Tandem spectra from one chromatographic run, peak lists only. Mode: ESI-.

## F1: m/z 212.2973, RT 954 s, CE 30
53.0243|0.07 62.0942|0.06 110.0638|0.07
112.0648|0.06 118.8938|0.07 118.9230|0.07
168.9885|1.00 169.1222|0.07

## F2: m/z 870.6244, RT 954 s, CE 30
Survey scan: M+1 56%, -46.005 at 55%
130.0042|0.29 204.2032|0.31 302.8303|1.00
324.9735|0.25 365.3405|0.47 385.8722|0.26
536.9346|0.27 668.6284|0.31 725.9365|0.29

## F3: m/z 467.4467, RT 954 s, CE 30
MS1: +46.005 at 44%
50.9871|0.42 55.9614|0.41 59.9044|0.41
214.9137|0.66 214.9256|1.00 248.1547|0.44
281.0027|0.41 355.9551|0.44 357.9012|0.44
467.4455|0.54

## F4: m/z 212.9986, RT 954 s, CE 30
88.9238|0.04 96.9742|0.04 100.0084|0.04
118.9233|0.10 168.9886|1.00 171.0703|0.03
174.1995|0.03 192.1908|0.04 206.9771|0.03

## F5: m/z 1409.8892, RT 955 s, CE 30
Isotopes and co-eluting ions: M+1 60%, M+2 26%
113.0232|0.24 213.0214|0.39 213.0334|1.00
279.0668|0.17 302.8348|0.30 416.0038|0.21
419.5045|0.21 536.2315|0.21 550.7584|0.21
559.1791|0.22

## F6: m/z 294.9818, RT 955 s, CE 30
80.0481|0.23 112.9843|0.34 134.8623|0.25
213.0122|0.49 213.0285|0.56 213.0842|0.27
221.2275|0.29 230.9854|1.00

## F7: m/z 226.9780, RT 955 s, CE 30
51.9995|0.02 68.9946|0.19 112.9845|1.00
130.9827|0.03 158.9773|0.03 217.8795|0.02

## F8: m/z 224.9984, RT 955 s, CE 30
57.9877|0.23 73.8767|0.23 81.9297|0.27
107.8848|0.23 111.0052|1.00 112.0801|0.23
164.8948|0.78 181.0075|0.46 192.8892|0.34
224.9985|0.70

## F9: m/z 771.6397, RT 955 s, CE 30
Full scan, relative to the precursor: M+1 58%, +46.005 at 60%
74.0692|0.32 107.0514|0.36 168.0424|1.00
240.2963|0.31 259.2169|0.34 302.8220|0.35
302.8404|0.53 358.4015|0.37 380.9029|0.30
771.6356|0.64

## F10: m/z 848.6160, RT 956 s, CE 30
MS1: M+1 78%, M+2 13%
62.0911|0.35 210.0608|0.31 259.2430|0.29
302.8220|1.00 302.8429|0.59 303.2333|0.68
365.3428|0.64 579.2617|0.29 703.1381|0.58
822.4869|0.30

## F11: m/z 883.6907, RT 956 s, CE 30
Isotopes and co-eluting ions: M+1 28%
220.7812|0.52 302.8107|0.39 302.8211|0.67
302.8390|1.00 496.6686|0.54 511.7999|0.53
823.6683|0.69

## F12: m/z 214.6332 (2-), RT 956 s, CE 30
55.7419|0.27 82.4010|0.25 83.4939|0.27
104.1130|0.27 129.5542|0.24 136.4180|0.27
175.2039|0.31 302.8219|1.00 302.8435|0.47
342.5123|0.25

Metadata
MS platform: Thermo Q Exactive HF-X Orbitrap
Method: data-dependent MS2, negative mode
Run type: pooled QC
Run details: chromatography: Reversed phase; Thermo Accucore C30 (150 x 2.1mm,2.6um); material: Hep3B Cells
Study: Hep3B PNPLA3 wild type and PNPLA3(I148M) lipidomics
